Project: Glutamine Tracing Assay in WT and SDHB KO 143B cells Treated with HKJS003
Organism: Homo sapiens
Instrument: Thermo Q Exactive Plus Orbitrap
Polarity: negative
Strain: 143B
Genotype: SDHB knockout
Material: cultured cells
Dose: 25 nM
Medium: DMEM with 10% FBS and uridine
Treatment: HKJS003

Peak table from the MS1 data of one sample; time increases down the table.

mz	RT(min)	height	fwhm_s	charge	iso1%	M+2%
132.019	6.75	1.7e5	26	-	-	-
135.067	6.75	1.6e5	30	-	-	-
203.093	6.75	1.6e5	32	-	-	-
115.014	6.75	1.5e5	7	-	-	-
230.105	6.75	1.3e5	15	-	-	-
176.082	6.75	1.2e5	22	-	-	-
148.062	6.75	9.3e4	24	-	-	-
84.019	6.75	7.9e4	30	-	-	-
187.073	6.75	7.8e4	12	-	-	-
84.027	6.75	7.2e4	29	-	-	-
219.089	6.75	6.5e4	22	-	-	-
215.068	6.75	5.7e4	6	-	-	-
96.044	6.75	5.6e4	13	-	-	-
135.038	6.75	5.6e4	12	-	-	-
178.073	6.75	4.7e4	6	-	-	-
248.054	6.77	7.3e4	23	-	-	-
396.146	6.77	5.8e4	27	-	-	-
151.039	6.79	5.0e4	11	-	-	-
485.135	6.80	4.8e4	48	-	-	-
117.065	6.82	2.3e5	14	-	-	-
180.057	6.82	1.6e5	11	-	-	-
218.068	6.82	9.1e4	22	-	-	-
152.001	6.82	6.1e4	22	-	-	-
134.054	6.82	5.8e4	11	-	-	-
117.059	6.82	5.2e4	6	-	-	-
206.163	6.82	4.5e4	6	-	-	-
225.089	6.82	2.1e5	15	-	-	-
228.089	6.82	1.9e5	15	-	-	-
237.089	6.82	1.5e5	20	-	-	-
241.084	6.82	1.0e5	15	-	-	-
232.084	6.82	8.3e4	6	-	-	-
238.025	6.82	6.3e4	17	-	-	-
264.101	6.82	5.9e4	19	-	-	-
624.136	6.82	4.6e4	16	1	28	-
115.052	6.84	3.4e5	14	-	-	-
177.078	6.84	3.3e5	32	-	-	-
146.071	6.84	3.1e5	32	-	-	-
158.046	6.84	2.3e5	22	-	-	-
201.078	6.84	2.3e5	22	-	-	-
108.056	6.84	2.2e5	68	-	-	-
